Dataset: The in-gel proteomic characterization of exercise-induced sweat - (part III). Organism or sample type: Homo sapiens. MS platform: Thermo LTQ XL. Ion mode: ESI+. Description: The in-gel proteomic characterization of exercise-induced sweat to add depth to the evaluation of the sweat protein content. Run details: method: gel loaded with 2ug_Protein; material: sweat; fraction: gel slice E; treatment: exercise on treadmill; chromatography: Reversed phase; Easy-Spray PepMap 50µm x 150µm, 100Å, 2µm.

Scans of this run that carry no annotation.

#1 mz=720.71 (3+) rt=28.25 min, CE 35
| m/z | rel. int. |
|---|---|
| 400.14 | 8 |
| 430.29 | 32 |
| 496.50 | 7 |
| 501.24 | 9 |
| 504.97 | 14 |
| 527.34 | 7 |
| 554.39 | 16 |
| 628.36 | 80 |
| 629.39 | 27 |
| 645.01 | 34 |
| 702.65 | 12 |
| 703.49 | 7 |
| 709.25 | 13 |
| 752.38 | 7 |
| 758.21 | 9 |
| 766.53 | 25 |
| 767.31 | 100 |
| 830.78 | 26 |
| 853.46 | 18 |
| 866.00 | 35 |
| 866.70 | 28 |
| 954.53 | 28 |
| 955.64 | 9 |
| 1007.56 | 10 |
| 1008.41 | 27 |
| 1053.55 | 16 |
| 1103.58 | 10 |
| 1107.59 | 10 |

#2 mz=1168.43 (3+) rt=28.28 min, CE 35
| m/z | rel. int. |
|---|---|
| 936.49 | 24 |
| 948.04 | 31 |
| 950.30 | 23 |
| 983.50 | 25 |
| 997.37 | 61 |
| 1014.38 | 23 |
| 1048.29 | 29 |
| 1072.82 | 26 |
| 1089.49 | 27 |
| 1096.69 | 63 |
| 1105.46 | 29 |
| 1126.00 | 22 |
| 1135.33 | 28 |
| 1138.75 | 26 |
| 1151.20 | 66 |
| 1151.81 | 100 |
| 1152.70 | 69 |
| 1206.80 | 25 |
| 1279.10 | 68 |
| 1281.14 | 24 |
| 1323.89 | 22 |
| 1339.38 | 37 |
| 1343.86 | 27 |
| 1352.28 | 37 |
| 1425.47 | 67 |
| 1426.71 | 35 |
| 1607.66 | 84 |
| 1608.77 | 38 |

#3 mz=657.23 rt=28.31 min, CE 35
| m/z | rel. int. |
|---|---|
| 203.94 | 27 |
| 236.07 | 11 |
| 274.17 | 25 |
| 291.83 | 23 |
| 324.00 | 12 |
| 339.13 | 11 |
| 365.57 | 16 |
| 366.27 | 100 |
| 412.37 | 15 |
| 431.32 | 10 |
| 443.41 | 16 |
| 499.46 | 39 |
| 500.47 | 22 |
| 528.30 | 25 |
| 541.25 | 16 |
| 542.61 | 20 |
| 556.37 | 24 |
| 579.06 | 16 |
| 606.43 | 12 |
| 621.58 | 12 |
| 625.62 | 10 |
| 627.51 | 34 |
| 629.27 | 18 |
| 638.37 | 24 |
| 639.44 | 55 |
| 640.08 | 19 |
| 648.36 | 26 |
| 648.99 | 17 |

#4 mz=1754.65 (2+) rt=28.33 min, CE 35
| m/z | rel. int. |
|---|---|
| 819.09 | 3 |
| 863.91 | 4 |
| 1053.78 | 3 |
| 1157.39 | 4 |
| 1199.68 | 3 |
| 1207.98 | 8 |
| 1280.64 | 8 |
| 1300.77 | 3 |
| 1302.16 | 3 |
| 1324.58 | 5 |
| 1325.29 | 6 |
| 1360.60 | 30 |
| 1382.26 | 8 |
| 1390.30 | 20 |
| 1391.10 | 5 |
| 1395.99 | 7 |
| 1426.74 | 17 |
| 1463.55 | 86 |
| 1471.58 | 3 |
| 1506.74 | 16 |
| 1528.75 | 3 |
| 1549.06 | 5 |
| 1552.40 | 3 |
| 1600.10 | 4 |
| 1609.16 | 100 |
| 1682.60 | 5 |
| 1720.48 | 3 |
| 1887.48 | 7 |

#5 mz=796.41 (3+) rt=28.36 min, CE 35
| m/z | rel. int. |
|---|---|
| 430.27 | 23 |
| 501.28 | 9 |
| 515.30 | 8 |
| 609.62 | 18 |
| 618.39 | 8 |
| 619.15 | 9 |
| 645.06 | 11 |
| 667.96 | 13 |
| 668.71 | 11 |
| 758.20 | 10 |
| 766.42 | 14 |
| 767.28 | 100 |
| 768.23 | 14 |
| 778.36 | 13 |
| 779.47 | 28 |
| 853.45 | 10 |
| 855.41 | 71 |
| 856.54 | 28 |
| 944.13 | 10 |
| 944.86 | 10 |
| 954.60 | 23 |
| 955.58 | 8 |
| 979.87 | 40 |
| 980.72 | 9 |
| 1053.56 | 16 |
| 1054.53 | 8 |
| 1103.65 | 7 |
| 1121.36 | 13 |

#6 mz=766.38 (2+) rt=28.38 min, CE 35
| m/z | rel. int. |
|---|---|
| 332.20 | 15 |
| 337.18 | 14 |
| 402.32 | 20 |
| 430.29 | 47 |
| 483.34 | 16 |
| 501.45 | 26 |
| 553.40 | 33 |
| 565.39 | 57 |
| 571.40 | 17 |
| 624.19 | 20 |
| 637.80 | 35 |
| 642.34 | 19 |
| 723.46 | 25 |
| 731.48 | 15 |
| 735.26 | 31 |
| 743.49 | 100 |
| 744.54 | 50 |
| 747.75 | 34 |
| 748.68 | 52 |
| 753.35 | 29 |
| 757.52 | 19 |
| 890.58 | 86 |
| 961.52 | 62 |
| 967.48 | 27 |
| 1090.65 | 36 |
| 1103.70 | 15 |
| 1130.53 | 14 |
| 1229.57 | 19 |

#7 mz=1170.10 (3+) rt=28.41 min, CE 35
| m/z | rel. int. |
|---|---|
| 366.24 | 7 |
| 657.10 | 15 |
| 1038.39 | 3 |
| 1047.25 | 3 |
| 1121.55 | 4 |
| 1127.00 | 4 |
| 1148.60 | 2 |
| 1152.02 | 5 |
| 1152.68 | 4 |
| 1199.98 | 14 |
| 1208.06 | 6 |
| 1272.36 | 8 |
| 1273.12 | 3 |
| 1280.83 | 27 |
| 1281.79 | 7 |
| 1345.49 | 27 |
| 1353.50 | 9 |
| 1360.43 | 2 |
| 1425.26 | 5 |
| 1426.56 | 100 |
| 1427.77 | 3 |
| 1463.43 | 12 |
| 1506.83 | 5 |
| 1528.18 | 5 |
| 1536.06 | 3 |
| 1572.10 | 3 |
| 1609.15 | 24 |
| 1887.92 | 2 |

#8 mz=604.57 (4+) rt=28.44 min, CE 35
| m/z | rel. int. |
|---|---|
| 200.04 | 3 |
| 428.48 | 2 |
| 458.38 | 2 |
| 515.34 | 2 |
| 516.81 | 2 |
| 521.18 | 9 |
| 569.16 | 2 |
| 576.64 | 2 |
| 583.50 | 2 |
| 585.62 | 2 |
| 586.30 | 5 |
| 587.21 | 4 |
| 595.13 | 5 |
| 595.98 | 2 |
| 628.45 | 3 |
| 684.13 | 2 |
| 692.75 | 9 |
| 724.30 | 6 |
| 730.35 | 100 |
| 731.49 | 2 |
| 732.51 | 2 |
| 733.37 | 2 |
| 756.51 | 2 |
| 771.40 | 4 |
| 780.99 | 8 |
| 781.61 | 5 |
| 836.81 | 2 |
| 855.55 | 2 |

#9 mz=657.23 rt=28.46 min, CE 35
| m/z | rel. int. |
|---|---|
| 204.05 | 17 |
| 288.28 | 13 |
| 366.11 | 40 |
| 396.24 | 18 |
| 430.23 | 8 |
| 440.63 | 8 |
| 458.39 | 14 |
| 500.33 | 9 |
| 510.58 | 8 |
| 527.15 | 27 |
| 528.29 | 24 |
| 536.64 | 8 |
| 541.53 | 11 |
| 543.52 | 8 |
| 565.39 | 8 |
| 593.45 | 13 |
| 612.10 | 10 |
| 613.13 | 11 |
| 621.25 | 8 |
| 625.27 | 9 |
| 628.49 | 17 |
| 629.49 | 9 |
| 630.86 | 10 |
| 638.23 | 20 |
| 639.45 | 100 |
| 640.36 | 55 |
| 647.53 | 34 |
| 648.19 | 15 |

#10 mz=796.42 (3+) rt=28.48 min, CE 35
| m/z | rel. int. |
|---|---|
| 400.22 | 10 |
| 430.25 | 33 |
| 501.36 | 11 |
| 515.29 | 13 |
| 609.72 | 29 |
| 619.08 | 12 |
| 645.03 | 15 |
| 668.17 | 31 |
| 717.67 | 12 |
| 758.22 | 14 |
| 766.92 | 100 |
| 767.70 | 82 |
| 778.43 | 17 |
| 779.45 | 47 |
| 853.50 | 19 |
| 854.91 | 15 |
| 855.57 | 89 |
| 856.57 | 48 |
| 857.58 | 10 |
| 944.29 | 23 |
| 954.62 | 33 |
| 955.57 | 15 |
| 979.87 | 71 |
| 980.77 | 17 |
| 1053.62 | 21 |
| 1054.61 | 11 |
| 1103.61 | 16 |
| 1121.44 | 25 |

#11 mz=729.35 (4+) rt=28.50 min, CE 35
| m/z | rel. int. |
|---|---|
| 458.36 | 8 |
| 504.80 | 4 |
| 557.44 | 10 |
| 611.75 | 4 |
| 628.28 | 19 |
| 654.24 | 5 |
| 657.23 | 4 |
| 671.08 | 7 |
| 711.20 | 7 |
| 711.90 | 4 |
| 712.53 | 7 |
| 719.81 | 7 |
| 770.69 | 5 |
| 781.08 | 19 |
| 787.02 | 7 |
| 807.62 | 4 |
| 813.70 | 12 |
| 830.64 | 7 |
| 850.76 | 10 |
| 851.77 | 4 |
| 856.72 | 35 |
| 866.24 | 14 |
| 888.55 | 4 |
| 894.44 | 100 |
| 982.47 | 8 |
| 1008.47 | 5 |
| 1021.66 | 6 |
| 1107.63 | 4 |

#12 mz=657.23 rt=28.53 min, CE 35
| m/z | rel. int. |
|---|---|
| 204.11 | 15 |
| 284.68 | 19 |
| 366.30 | 77 |
| 370.30 | 17 |
| 396.32 | 24 |
| 416.61 | 18 |
| 451.42 | 19 |
| 458.40 | 28 |
| 471.25 | 22 |
| 499.18 | 22 |
| 510.34 | 17 |
| 527.29 | 40 |
| 528.17 | 20 |
| 555.60 | 23 |
| 571.62 | 16 |
| 582.28 | 32 |
| 591.83 | 15 |
| 611.78 | 18 |
| 625.12 | 41 |
| 627.18 | 22 |
| 628.12 | 27 |
| 630.32 | 28 |
| 635.89 | 33 |
| 638.38 | 54 |
| 639.39 | 88 |
| 640.31 | 100 |
| 647.87 | 53 |
| 649.02 | 16 |

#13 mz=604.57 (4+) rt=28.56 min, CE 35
| m/z | rel. int. |
|---|---|
| 215.93 | 22 |
| 371.06 | 22 |
| 383.90 | 22 |
| 389.39 | 27 |
| 445.43 | 17 |
| 476.62 | 25 |
| 505.96 | 22 |
| 513.18 | 27 |
| 521.10 | 32 |
| 529.85 | 27 |
| 537.53 | 18 |
| 546.24 | 25 |
| 547.44 | 17 |
| 586.50 | 100 |
| 587.40 | 50 |
| 590.63 | 31 |
| 592.25 | 17 |
| 595.22 | 40 |
| 595.91 | 29 |
| 628.42 | 19 |
| 729.38 | 19 |
| 730.45 | 81 |
| 766.85 | 27 |
| 781.24 | 37 |
| 841.25 | 20 |
| 842.16 | 20 |
| 846.69 | 18 |
| 961.56 | 21 |

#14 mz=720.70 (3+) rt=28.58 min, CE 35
| m/z | rel. int. |
|---|---|
| 430.29 | 32 |
| 495.82 | 9 |
| 501.28 | 11 |
| 505.06 | 13 |
| 527.53 | 10 |
| 545.50 | 7 |
| 554.32 | 12 |
| 554.92 | 9 |
| 628.38 | 86 |
| 629.42 | 29 |
| 645.00 | 34 |
| 654.56 | 12 |
| 702.67 | 7 |
| 703.45 | 11 |
| 709.11 | 10 |
| 757.76 | 8 |
| 766.48 | 22 |
| 767.30 | 100 |
| 830.70 | 25 |
| 853.47 | 16 |
| 857.35 | 9 |
| 866.26 | 51 |
| 954.57 | 28 |
| 1007.60 | 13 |
| 1008.38 | 25 |
| 1053.57 | 15 |
| 1103.63 | 12 |
| 1107.68 | 12 |

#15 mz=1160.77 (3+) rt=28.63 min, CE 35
| m/z | rel. int. |
|---|---|
| 366.17 | 11 |
| 869.40 | 25 |
| 884.60 | 12 |
| 885.71 | 17 |
| 886.45 | 29 |
| 949.74 | 15 |
| 996.72 | 15 |
| 1004.02 | 12 |
| 1014.45 | 35 |
| 1015.55 | 31 |
| 1032.59 | 31 |
| 1046.64 | 12 |
| 1111.85 | 45 |
| 1117.61 | 12 |
| 1124.94 | 17 |
| 1130.78 | 17 |
| 1142.61 | 100 |
| 1143.61 | 98 |
| 1144.55 | 21 |
| 1331.23 | 19 |
| 1332.37 | 16 |
| 1339.60 | 11 |
| 1404.36 | 12 |
| 1411.39 | 13 |
| 1412.25 | 22 |
| 1476.79 | 11 |
| 1477.78 | 14 |
| 1557.73 | 12 |

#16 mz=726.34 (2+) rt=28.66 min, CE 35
| m/z | rel. int. |
|---|---|
| 234.98 | 5 |
| 288.23 | 9 |
| 389.34 | 12 |
| 460.41 | 4 |
| 477.20 | 6 |
| 557.36 | 100 |
| 558.42 | 10 |
| 600.37 | 5 |
| 606.38 | 10 |
| 608.67 | 6 |
| 609.41 | 29 |
| 699.35 | 5 |
| 715.45 | 6 |
| 716.98 | 11 |
| 717.58 | 39 |
| 846.48 | 42 |
| 877.35 | 5 |
| 893.28 | 17 |
| 894.78 | 13 |
| 895.46 | 24 |
| 975.45 | 48 |
| 1063.59 | 10 |
| 1086.66 | 5 |
| 1104.59 | 38 |
| 1164.48 | 14 |
| 1217.81 | 7 |
| 1259.64 | 4 |
| 1277.67 | 11 |

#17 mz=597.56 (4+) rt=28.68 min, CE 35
| m/z | rel. int. |
|---|---|
| 200.03 | 3 |
| 227.95 | 2 |
| 419.90 | 1 |
| 428.47 | 2 |
| 505.93 | 1 |
| 511.85 | 11 |
| 569.32 | 1 |
| 584.79 | 1 |
| 628.41 | 3 |
| 645.02 | 1 |
| 683.06 | 3 |
| 683.68 | 6 |
| 715.04 | 4 |
| 718.53 | 3 |
| 719.22 | 1 |
| 720.44 | 8 |
| 721.10 | 100 |
| 722.13 | 1 |
| 762.08 | 5 |
| 767.14 | 14 |
| 855.53 | 2 |

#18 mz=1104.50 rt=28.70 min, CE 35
| m/z | rel. int. |
|---|---|
| 540.39 | 2 |
| 557.43 | 3 |
| 558.49 | 1 |
| 699.46 | 2 |
| 700.54 | 2 |
| 717.38 | 18 |
| 828.47 | 2 |
| 846.54 | 14 |
| 957.54 | 1 |
| 974.91 | 1 |
| 975.58 | 10 |
| 1042.58 | 2 |
| 1060.41 | 5 |
| 1068.61 | 3 |
| 1069.58 | 2 |
| 1086.52 | 100 |
| 1087.66 | 5 |

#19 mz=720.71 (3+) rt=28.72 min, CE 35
| m/z | rel. int. |
|---|---|
| 430.27 | 35 |
| 477.81 | 8 |
| 501.28 | 12 |
| 504.94 | 13 |
| 527.57 | 9 |
| 554.58 | 23 |
| 577.03 | 9 |
| 604.09 | 14 |
| 628.39 | 100 |
| 629.39 | 31 |
| 645.02 | 33 |
| 702.60 | 12 |
| 703.44 | 15 |
| 709.03 | 15 |
| 757.81 | 11 |
| 766.92 | 80 |
| 767.67 | 48 |
| 830.74 | 28 |
| 853.46 | 19 |
| 866.01 | 35 |
| 866.68 | 34 |
| 954.52 | 34 |
| 955.53 | 11 |
| 1007.38 | 10 |
| 1008.34 | 30 |
| 1053.67 | 13 |
| 1103.63 | 12 |
| 1107.59 | 9 |

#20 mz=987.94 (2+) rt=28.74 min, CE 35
| m/z | rel. int. |
|---|---|
| 396.87 | 7 |
| 571.10 | 9 |
| 603.38 | 19 |
| 604.45 | 7 |
| 700.36 | 6 |
| 718.43 | 10 |
| 809.43 | 10 |
| 818.45 | 14 |
| 819.27 | 8 |
| 829.52 | 11 |
| 846.43 | 13 |
| 873.97 | 7 |
| 914.73 | 11 |
| 946.77 | 6 |
| 955.48 | 9 |
| 956.44 | 14 |
| 960.89 | 17 |
| 961.59 | 13 |
| 969.89 | 100 |
| 970.71 | 51 |
| 974.62 | 17 |
| 975.78 | 7 |
| 1160.63 | 39 |
| 1161.73 | 21 |
| 1275.66 | 9 |
| 1372.02 | 6 |
| 1372.68 | 24 |
| 1373.59 | 10 |

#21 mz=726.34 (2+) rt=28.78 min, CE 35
| m/z | rel. int. |
|---|---|
| 235.06 | 6 |
| 288.32 | 9 |
| 348.12 | 5 |
| 389.34 | 14 |
| 460.28 | 6 |
| 477.39 | 7 |
| 557.47 | 100 |
| 558.45 | 6 |
| 600.36 | 7 |
| 606.23 | 13 |
| 609.27 | 42 |
| 699.41 | 6 |
| 700.51 | 7 |
| 708.63 | 8 |
| 717.42 | 63 |
| 846.48 | 51 |
| 877.32 | 6 |
| 893.28 | 9 |
| 894.51 | 5 |
| 895.40 | 39 |
| 975.55 | 59 |
| 1063.35 | 14 |
| 1104.03 | 7 |
| 1104.64 | 40 |
| 1164.47 | 16 |
| 1217.61 | 10 |
| 1259.48 | 7 |
| 1277.68 | 13 |

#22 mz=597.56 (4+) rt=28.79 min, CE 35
| m/z | rel. int. |
|---|---|
| 200.10 | 3 |
| 228.04 | 2 |
| 428.43 | 2 |
| 511.89 | 10 |
| 584.78 | 1 |
| 628.34 | 2 |
| 683.37 | 9 |
| 715.19 | 4 |
| 718.49 | 3 |
| 719.15 | 1 |
| 721.06 | 100 |
| 722.21 | 1 |
| 758.73 | 1 |
| 762.05 | 6 |
| 767.18 | 12 |
| 768.07 | 1 |
| 855.59 | 2 |

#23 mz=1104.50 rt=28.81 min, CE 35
| m/z | rel. int. |
|---|---|
| 540.35 | 2 |
| 557.39 | 3 |
| 699.44 | 1 |
| 700.40 | 1 |
| 716.87 | 1 |
| 717.58 | 16 |
| 761.52 | 10 |
| 828.51 | 2 |
| 846.47 | 15 |
| 957.56 | 1 |
| 975.56 | 10 |
| 1042.46 | 3 |
| 1060.64 | 4 |
| 1068.64 | 3 |
| 1069.59 | 2 |
| 1072.58 | 11 |
| 1086.54 | 100 |
| 1087.73 | 6 |

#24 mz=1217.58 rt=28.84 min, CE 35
| m/z | rel. int. |
|---|---|
| 497.33 | 3 |
| 513.40 | 3 |
| 540.39 | 9 |
| 557.33 | 15 |
| 609.62 | 4 |
| 673.56 | 4 |
| 699.44 | 6 |
| 700.56 | 12 |
| 717.43 | 74 |
| 802.49 | 3 |
| 828.40 | 11 |
| 829.47 | 5 |
| 845.98 | 4 |
| 846.60 | 52 |
| 931.37 | 3 |
| 957.58 | 11 |
| 975.55 | 100 |
| 1025.53 | 4 |
| 1043.52 | 3 |
| 1126.60 | 6 |
| 1155.67 | 4 |
| 1156.97 | 3 |
| 1173.51 | 45 |
| 1175.60 | 5 |
| 1181.50 | 8 |
| 1182.54 | 11 |
| 1199.58 | 52 |
| 1200.62 | 28 |

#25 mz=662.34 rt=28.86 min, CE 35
| m/z | rel. int. |
|---|---|
| 229.22 | 4 |
| 272.22 | 4 |
| 284.26 | 7 |
| 289.25 | 5 |
| 299.25 | 4 |
| 301.33 | 8 |
| 302.19 | 11 |
| 326.98 | 13 |
| 329.23 | 4 |
| 344.15 | 17 |
| 361.14 | 5 |
| 375.22 | 5 |
| 443.34 | 4 |
| 444.22 | 4 |
| 457.33 | 8 |
| 460.18 | 13 |
| 474.43 | 4 |
| 475.36 | 13 |
| 488.36 | 17 |
| 514.34 | 7 |
| 525.24 | 4 |
| 610.02 | 6 |
| 627.52 | 15 |
| 628.43 | 15 |
| 643.83 | 14 |
| 644.63 | 42 |
| 645.52 | 100 |
| 652.76 | 14 |

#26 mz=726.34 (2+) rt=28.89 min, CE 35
| m/z | rel. int. |
|---|---|
| 235.03 | 6 |
| 288.17 | 10 |
| 348.09 | 5 |
| 389.30 | 16 |
| 460.44 | 5 |
| 477.29 | 7 |
| 557.37 | 100 |
| 600.38 | 8 |
| 606.37 | 11 |
| 609.33 | 44 |
| 690.52 | 5 |
| 699.49 | 8 |
| 700.46 | 5 |
| 708.44 | 9 |
| 716.87 | 5 |
| 717.50 | 61 |
| 846.49 | 51 |
| 893.36 | 6 |
| 895.28 | 44 |
| 975.57 | 59 |
| 1063.42 | 16 |
| 1086.58 | 6 |
| 1104.60 | 47 |
| 1146.35 | 5 |
| 1164.51 | 20 |
| 1217.70 | 10 |
| 1259.47 | 7 |
| 1277.48 | 17 |

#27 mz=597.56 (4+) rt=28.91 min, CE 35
| m/z | rel. int. |
|---|---|
| 200.10 | 3 |
| 227.99 | 2 |
| 428.33 | 1 |
| 511.85 | 11 |
| 584.93 | 1 |
| 628.38 | 2 |
| 645.03 | 1 |
| 683.35 | 9 |
| 715.09 | 5 |
| 718.62 | 3 |
| 720.32 | 3 |
| 721.05 | 100 |
| 762.09 | 5 |
| 767.00 | 7 |
| 767.66 | 5 |
| 781.22 | 1 |
| 855.58 | 2 |

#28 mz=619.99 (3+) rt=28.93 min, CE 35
| m/z | rel. int. |
|---|---|
| 288.29 | 6 |
| 513.47 | 6 |
| 533.30 | 4 |
| 552.84 | 51 |
| 558.76 | 41 |
| 570.97 | 9 |
| 590.55 | 5 |
| 592.86 | 5 |
| 596.49 | 6 |
| 599.04 | 6 |
| 599.83 | 4 |
| 601.34 | 5 |
| 602.37 | 4 |
| 607.83 | 12 |
| 608.55 | 13 |
| 663.39 | 39 |
| 664.00 | 5 |
| 736.98 | 29 |
| 777.17 | 8 |
| 780.52 | 47 |
| 781.16 | 7 |
| 785.76 | 13 |
| 805.41 | 4 |
| 828.49 | 9 |
| 829.20 | 25 |
| 837.49 | 100 |
| 838.13 | 19 |
| 899.63 | 8 |

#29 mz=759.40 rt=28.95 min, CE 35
| m/z | rel. int. |
|---|---|
| 284.14 | 4 |
| 286.04 | 14 |
| 301.20 | 4 |
| 344.29 | 6 |
| 361.43 | 4 |
| 371.31 | 16 |
| 399.17 | 19 |
| 514.26 | 8 |
| 531.34 | 12 |
| 541.45 | 15 |
| 557.43 | 17 |
| 567.40 | 5 |
| 584.71 | 6 |
| 585.35 | 17 |
| 602.32 | 5 |
| 603.37 | 5 |
| 656.39 | 4 |
| 662.38 | 7 |
| 672.40 | 5 |
| 681.31 | 4 |
| 697.35 | 4 |
| 699.31 | 19 |
| 723.63 | 4 |
| 724.48 | 14 |
| 725.47 | 14 |
| 737.34 | 4 |
| 741.48 | 100 |
| 742.49 | 85 |

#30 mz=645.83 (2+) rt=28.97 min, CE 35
| m/z | rel. int. |
|---|---|
| 330.04 | 15 |
| 458.42 | 19 |
| 475.29 | 39 |
| 485.38 | 17 |
| 488.11 | 18 |
| 513.32 | 14 |
| 528.27 | 18 |
| 530.13 | 23 |
| 581.22 | 100 |
| 582.02 | 65 |
| 610.41 | 22 |
| 617.66 | 16 |
| 627.26 | 90 |
| 628.42 | 89 |
| 636.57 | 35 |
| 718.46 | 18 |
| 761.42 | 88 |
| 771.38 | 58 |
| 772.43 | 41 |
| 773.46 | 22 |
| 797.67 | 16 |
| 846.61 | 15 |
| 853.48 | 18 |
| 890.64 | 19 |
| 893.89 | 17 |
| 957.39 | 22 |
| 958.50 | 20 |
| 961.69 | 54 |

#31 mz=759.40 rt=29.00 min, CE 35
| m/z | rel. int. |
|---|---|
| 284.17 | 5 |
| 286.18 | 15 |
| 301.21 | 4 |
| 344.22 | 6 |
| 361.19 | 4 |
| 371.23 | 18 |
| 399.14 | 19 |
| 441.41 | 4 |
| 514.44 | 5 |
| 531.45 | 14 |
| 541.36 | 15 |
| 557.30 | 21 |
| 567.32 | 5 |
| 585.27 | 23 |
| 602.36 | 6 |
| 603.37 | 5 |
| 662.30 | 8 |
| 672.48 | 4 |
| 681.45 | 5 |
| 698.91 | 4 |
| 699.51 | 16 |
| 723.62 | 6 |
| 724.52 | 15 |
| 725.45 | 13 |
| 736.45 | 4 |
| 737.48 | 5 |
| 741.40 | 100 |
| 742.44 | 86 |

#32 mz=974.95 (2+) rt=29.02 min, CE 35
| m/z | rel. int. |
|---|---|
| 603.42 | 24 |
| 604.44 | 7 |
| 699.43 | 8 |
| 700.47 | 8 |
| 717.42 | 30 |
| 718.45 | 8 |
| 742.42 | 12 |
| 759.51 | 12 |
| 797.12 | 11 |
| 805.26 | 13 |
| 828.58 | 6 |
| 829.46 | 10 |
| 846.53 | 25 |
| 933.88 | 10 |
| 934.73 | 6 |
| 940.57 | 7 |
| 942.23 | 11 |
| 942.87 | 100 |
| 943.61 | 34 |
| 956.64 | 19 |
| 957.54 | 77 |
| 958.55 | 12 |
| 1160.74 | 32 |
| 1161.71 | 19 |
| 1275.66 | 7 |
| 1329.62 | 7 |
| 1345.61 | 10 |
| 1346.62 | 8 |

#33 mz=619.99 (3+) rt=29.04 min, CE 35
| m/z | rel. int. |
|---|---|
| 444.27 | 14 |
| 470.29 | 16 |
| 475.39 | 15 |
| 501.07 | 13 |
| 504.96 | 15 |
| 521.70 | 10 |
| 545.57 | 11 |
| 547.19 | 13 |
| 548.60 | 10 |
| 552.66 | 20 |
| 562.45 | 11 |
| 570.88 | 19 |
| 575.57 | 25 |
| 580.70 | 13 |
| 584.31 | 14 |
| 589.27 | 10 |
| 590.15 | 11 |
| 601.26 | 100 |
| 602.24 | 56 |
| 603.20 | 10 |
| 608.66 | 11 |
| 609.97 | 17 |
| 610.79 | 39 |
| 611.65 | 14 |
| 663.48 | 33 |
| 745.12 | 10 |
| 804.15 | 24 |
| 837.49 | 27 |

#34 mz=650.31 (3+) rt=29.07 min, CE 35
| m/z | rel. int. |
|---|---|
| 243.03 | 18 |
| 261.20 | 21 |
| 373.36 | 17 |
| 392.59 | 19 |
| 408.21 | 100 |
| 492.46 | 99 |
| 504.35 | 18 |
| 537.81 | 21 |
| 538.42 | 29 |
| 581.10 | 46 |
| 588.52 | 20 |
| 606.20 | 19 |
| 618.97 | 18 |
| 631.38 | 52 |
| 632.16 | 71 |
| 633.16 | 54 |
| 640.60 | 70 |
| 641.41 | 27 |
| 761.57 | 49 |
| 762.67 | 33 |
| 771.33 | 29 |
| 804.61 | 16 |
| 861.54 | 16 |
| 869.14 | 29 |
| 961.64 | 24 |
| 962.70 | 18 |
| 1124.54 | 30 |
| 1125.66 | 15 |

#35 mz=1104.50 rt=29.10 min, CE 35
| m/z | rel. int. |
|---|---|
| 540.42 | 2 |
| 557.43 | 3 |
| 699.42 | 2 |
| 700.56 | 2 |
| 717.44 | 19 |
| 761.45 | 4 |
| 828.45 | 2 |
| 845.94 | 3 |
| 846.63 | 13 |
| 957.46 | 2 |
| 975.61 | 10 |
| 1013.70 | 1 |
| 1042.59 | 3 |
| 1060.53 | 5 |
| 1068.51 | 3 |
| 1069.54 | 2 |
| 1072.62 | 4 |
| 1086.55 | 100 |
| 1087.66 | 4 |

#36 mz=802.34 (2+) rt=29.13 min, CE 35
| m/z | rel. int. |
|---|---|
| 288.17 | 9 |
| 389.26 | 9 |
| 477.01 | 9 |
| 557.39 | 100 |
| 588.23 | 7 |
| 606.34 | 10 |
| 628.80 | 8 |
| 676.35 | 9 |
| 685.45 | 57 |
| 697.94 | 7 |
| 717.41 | 9 |
| 735.28 | 23 |
| 766.79 | 7 |
| 783.52 | 21 |
| 784.55 | 26 |
| 869.42 | 78 |
| 987.11 | 12 |
| 998.52 | 60 |
| 1029.35 | 7 |
| 1047.34 | 37 |
| 1121.66 | 26 |
| 1127.57 | 73 |
| 1215.40 | 10 |
| 1256.57 | 46 |
| 1316.46 | 13 |
| 1369.67 | 8 |
| 1411.54 | 8 |
| 1429.52 | 13 |

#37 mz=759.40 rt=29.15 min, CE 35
| m/z | rel. int. |
|---|---|
| 284.07 | 4 |
| 286.16 | 13 |
| 301.15 | 5 |
| 344.33 | 7 |
| 361.19 | 4 |
| 371.20 | 20 |
| 399.16 | 21 |
| 441.26 | 4 |
| 514.35 | 8 |
| 531.38 | 13 |
| 540.31 | 4 |
| 541.37 | 16 |
| 557.31 | 22 |
| 567.37 | 5 |
| 585.33 | 22 |
| 602.23 | 6 |
| 603.46 | 4 |
| 645.46 | 4 |
| 662.41 | 6 |
| 681.40 | 5 |
| 699.58 | 14 |
| 723.53 | 4 |
| 724.46 | 15 |
| 725.43 | 14 |
| 736.58 | 4 |
| 737.37 | 4 |
| 741.41 | 100 |
| 742.46 | 82 |

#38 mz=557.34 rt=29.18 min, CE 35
| m/z | rel. int. |
|---|---|
| 175.05 | 23 |
| 215.20 | 6 |
| 252.15 | 12 |
| 270.09 | 22 |
| 288.14 | 8 |
| 328.28 | 7 |
| 337.17 | 9 |
| 355.27 | 11 |
| 365.18 | 17 |
| 372.19 | 8 |
| 383.26 | 17 |
| 400.23 | 7 |
| 443.14 | 7 |
| 472.25 | 21 |
| 479.33 | 8 |
| 495.42 | 13 |
| 496.53 | 7 |
| 497.32 | 16 |
| 504.64 | 9 |
| 513.37 | 54 |
| 521.47 | 9 |
| 522.36 | 18 |
| 523.33 | 8 |
| 537.83 | 7 |
| 538.81 | 24 |
| 539.45 | 83 |
| 540.42 | 100 |
| 548.14 | 8 |

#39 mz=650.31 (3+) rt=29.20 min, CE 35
| m/z | rel. int. |
|---|---|
| 226.23 | 14 |
| 261.16 | 14 |
| 338.22 | 13 |
| 391.13 | 14 |
| 392.36 | 19 |
| 408.25 | 56 |
| 492.40 | 100 |
| 519.52 | 15 |
| 537.09 | 17 |
| 538.23 | 28 |
| 557.17 | 13 |
| 581.18 | 70 |
| 589.35 | 15 |
| 603.36 | 13 |
| 627.00 | 13 |
| 631.39 | 32 |
| 632.15 | 46 |
| 632.80 | 14 |
| 633.54 | 24 |
| 638.58 | 27 |
| 640.31 | 44 |
| 641.38 | 45 |
| 702.81 | 22 |
| 761.62 | 34 |
| 762.54 | 22 |
| 771.27 | 20 |
| 829.56 | 14 |
| 861.41 | 46 |

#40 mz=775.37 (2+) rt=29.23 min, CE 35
| m/z | rel. int. |
|---|---|
| 402.34 | 13 |
| 515.46 | 8 |
| 539.22 | 32 |
| 565.37 | 7 |
| 627.28 | 9 |
| 638.01 | 12 |
| 645.98 | 8 |
| 646.84 | 84 |
| 662.48 | 8 |
| 710.88 | 6 |
| 711.59 | 100 |
| 734.55 | 25 |
| 744.90 | 8 |
| 752.42 | 6 |
| 753.31 | 15 |
| 756.48 | 14 |
| 757.77 | 51 |
| 761.50 | 37 |
| 762.54 | 18 |
| 763.64 | 8 |
| 765.85 | 31 |
| 766.64 | 20 |
| 890.82 | 8 |
| 891.69 | 7 |
| 906.50 | 34 |
| 961.56 | 8 |
| 993.56 | 65 |
| 1292.72 | 35 |

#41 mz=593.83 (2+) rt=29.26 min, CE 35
| m/z | rel. int. |
|---|---|
| 196.94 | 2 |
| 217.16 | 3 |
| 245.09 | 3 |
| 344.25 | 2 |
| 360.19 | 12 |
| 361.29 | 3 |
| 364.88 | 11 |
| 459.21 | 28 |
| 460.22 | 3 |
| 511.94 | 4 |
| 544.50 | 100 |
| 560.36 | 2 |
| 576.04 | 2 |
| 584.75 | 4 |
| 631.45 | 2 |
| 634.28 | 2 |
| 684.13 | 2 |
| 714.96 | 3 |
| 728.45 | 63 |
| 729.48 | 13 |
| 767.20 | 5 |
| 826.31 | 3 |
| 843.55 | 22 |
| 844.60 | 6 |
| 939.51 | 2 |
| 990.54 | 26 |
| 991.68 | 8 |
| 1087.68 | 2 |

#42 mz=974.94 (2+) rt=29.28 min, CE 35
| m/z | rel. int. |
|---|---|
| 603.50 | 19 |
| 699.51 | 8 |
| 700.42 | 7 |
| 717.47 | 23 |
| 718.56 | 5 |
| 742.38 | 11 |
| 759.45 | 11 |
| 788.33 | 5 |
| 797.14 | 8 |
| 805.24 | 8 |
| 828.46 | 7 |
| 829.50 | 9 |
| 846.49 | 21 |
| 933.82 | 8 |
| 939.50 | 5 |
| 940.53 | 6 |
| 942.86 | 100 |
| 943.62 | 17 |
| 944.53 | 6 |
| 956.78 | 24 |
| 957.67 | 58 |
| 958.59 | 12 |
| 1160.66 | 30 |
| 1161.69 | 15 |
| 1275.70 | 7 |
| 1329.62 | 6 |
| 1345.49 | 9 |
| 1346.63 | 7 |

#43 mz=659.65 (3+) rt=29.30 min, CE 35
| m/z | rel. int. |
|---|---|
| 366.21 | 11 |
| 372.04 | 8 |
| 401.31 | 100 |
| 487.93 | 10 |
| 501.38 | 8 |
| 580.92 | 46 |
| 583.98 | 9 |
| 597.57 | 12 |
| 614.88 | 9 |
| 615.55 | 10 |
| 623.40 | 8 |
| 629.09 | 10 |
| 630.94 | 9 |
| 637.88 | 8 |
| 638.49 | 11 |
| 640.87 | 26 |
| 641.54 | 68 |
| 642.49 | 36 |
| 643.47 | 9 |
| 646.96 | 32 |
| 649.84 | 24 |
| 650.75 | 20 |
| 716.87 | 11 |
| 782.49 | 8 |
| 797.00 | 12 |
| 799.38 | 18 |
| 811.23 | 8 |
| 875.45 | 22 |

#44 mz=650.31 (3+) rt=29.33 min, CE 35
| m/z | rel. int. |
|---|---|
| 391.22 | 16 |
| 408.29 | 48 |
| 492.53 | 50 |
| 493.60 | 15 |
| 538.26 | 17 |
| 580.89 | 100 |
| 581.55 | 43 |
| 603.48 | 15 |
| 628.60 | 16 |
| 632.18 | 34 |
| 632.78 | 26 |
| 633.49 | 18 |
| 638.47 | 51 |
| 639.11 | 17 |
| 640.78 | 26 |
| 641.69 | 18 |
| 664.78 | 15 |
| 702.85 | 61 |
| 703.54 | 16 |
| 761.56 | 30 |
| 768.60 | 14 |
| 771.29 | 64 |
| 797.22 | 57 |
| 829.47 | 19 |
| 846.58 | 22 |
| 861.61 | 73 |
| 957.42 | 16 |
| 961.60 | 18 |

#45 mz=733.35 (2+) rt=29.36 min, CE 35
| m/z | rel. int. |
|---|---|
| 288.21 | 9 |
| 389.31 | 11 |
| 472.19 | 13 |
| 557.39 | 100 |
| 585.34 | 21 |
| 606.37 | 8 |
| 616.34 | 37 |
| 619.49 | 8 |
| 704.37 | 39 |
| 705.47 | 15 |
| 713.77 | 14 |
| 714.61 | 34 |
| 715.49 | 37 |
| 716.39 | 9 |
| 717.41 | 26 |
| 723.61 | 12 |
| 846.45 | 14 |
| 860.56 | 25 |
| 891.27 | 9 |
| 909.31 | 44 |
| 975.64 | 22 |
| 989.56 | 47 |
| 1077.45 | 16 |
| 1118.71 | 38 |
| 1178.55 | 15 |
| 1231.72 | 8 |
| 1273.50 | 8 |
| 1291.53 | 14 |

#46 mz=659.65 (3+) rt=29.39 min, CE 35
| m/z | rel. int. |
|---|---|
| 366.57 | 14 |
| 372.23 | 15 |
| 401.34 | 100 |
| 501.25 | 16 |
| 580.91 | 64 |
| 584.12 | 13 |
| 597.49 | 13 |
| 603.74 | 12 |
| 623.05 | 21 |
| 629.69 | 13 |
| 632.98 | 16 |
| 638.18 | 51 |
| 641.34 | 92 |
| 642.26 | 69 |
| 646.23 | 34 |
| 647.05 | 39 |
| 647.96 | 26 |
| 650.12 | 65 |
| 716.86 | 24 |
| 718.53 | 13 |
| 771.21 | 13 |
| 797.13 | 20 |
| 799.52 | 26 |
| 810.81 | 31 |
| 846.46 | 25 |
| 861.46 | 16 |
| 862.38 | 15 |
| 875.46 | 36 |

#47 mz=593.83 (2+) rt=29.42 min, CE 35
| m/z | rel. int. |
|---|---|
| 245.00 | 4 |
| 360.20 | 16 |
| 364.72 | 16 |
| 459.27 | 37 |
| 460.31 | 5 |
| 505.95 | 5 |
| 511.94 | 16 |
| 544.31 | 100 |
| 544.93 | 40 |
| 560.41 | 4 |
| 574.95 | 6 |
| 576.08 | 9 |
| 577.12 | 4 |
| 584.68 | 8 |
| 684.18 | 7 |
| 713.15 | 4 |
| 714.68 | 4 |
| 715.45 | 13 |
| 719.22 | 4 |
| 728.51 | 81 |
| 729.58 | 18 |
| 767.28 | 12 |
| 838.48 | 4 |
| 843.56 | 30 |
| 844.67 | 8 |
| 939.52 | 4 |
| 990.57 | 35 |
| 991.62 | 12 |

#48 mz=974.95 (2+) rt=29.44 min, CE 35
| m/z | rel. int. |
|---|---|
| 603.29 | 44 |
| 604.48 | 13 |
| 699.54 | 10 |
| 700.48 | 11 |
| 717.41 | 36 |
| 718.43 | 13 |
| 742.40 | 22 |
| 759.57 | 15 |
| 797.33 | 12 |
| 805.20 | 33 |
| 828.51 | 15 |
| 829.44 | 21 |
| 846.56 | 45 |
| 933.81 | 11 |
| 940.48 | 11 |
| 942.53 | 74 |
| 943.26 | 100 |
| 944.40 | 11 |
| 956.81 | 38 |
| 957.62 | 98 |
| 958.62 | 17 |
| 1160.70 | 52 |
| 1161.77 | 25 |
| 1176.61 | 15 |
| 1177.68 | 10 |
| 1329.66 | 12 |
| 1345.62 | 23 |
| 1346.60 | 16 |

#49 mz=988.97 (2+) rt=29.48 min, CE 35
| m/z | rel. int. |
|---|---|
| 397.05 | 8 |
| 528.15 | 9 |
| 603.42 | 30 |
| 731.57 | 31 |
| 759.55 | 9 |
| 799.49 | 16 |
| 810.91 | 14 |
| 811.53 | 9 |
| 819.03 | 9 |
| 828.55 | 11 |
| 846.43 | 11 |
| 860.43 | 15 |
| 875.35 | 16 |
| 876.29 | 7 |
| 915.92 | 7 |
| 916.59 | 12 |
| 956.51 | 8 |
| 957.21 | 12 |
| 957.93 | 12 |
| 970.90 | 43 |
| 971.67 | 100 |
| 972.66 | 19 |
| 974.61 | 15 |
| 1160.73 | 42 |
| 1161.70 | 30 |
| 1356.67 | 11 |
| 1357.69 | 22 |
| 1374.63 | 8 |

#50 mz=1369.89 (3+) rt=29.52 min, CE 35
| m/z | rel. int. |
|---|---|
| 657.22 | 3 |
| 1053.11 | 4 |
| 1126.04 | 8 |
| 1126.67 | 5 |
| 1218.77 | 2 |
| 1224.37 | 12 |
| 1273.04 | 28 |
| 1305.74 | 9 |
| 1321.40 | 3 |
| 1351.67 | 3 |
| 1352.80 | 3 |
| 1389.58 | 2 |
| 1470.53 | 4 |
| 1471.31 | 2 |
| 1499.17 | 4 |
| 1572.14 | 17 |
| 1572.82 | 9 |
| 1580.42 | 9 |
| 1644.69 | 3 |
| 1645.42 | 34 |
| 1653.18 | 47 |
| 1653.78 | 32 |
| 1717.87 | 5 |
| 1726.46 | 100 |
| 1798.88 | 23 |
| 1835.84 | 3 |
| 1872.21 | 3 |
| 1909.15 | 13 |

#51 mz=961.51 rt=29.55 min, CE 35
| m/z | rel. int. |
|---|---|
| 360.20 | 2 |
| 431.23 | 2 |
| 459.28 | 2 |
| 471.25 | 1 |
| 548.42 | 2 |
| 560.29 | 2 |
| 565.40 | 2 |
| 587.30 | 2 |
| 659.41 | 3 |
| 701.39 | 2 |
| 743.70 | 3 |
| 744.61 | 7 |
| 761.47 | 100 |
| 926.56 | 2 |
| 943.73 | 4 |
| 944.63 | 7 |
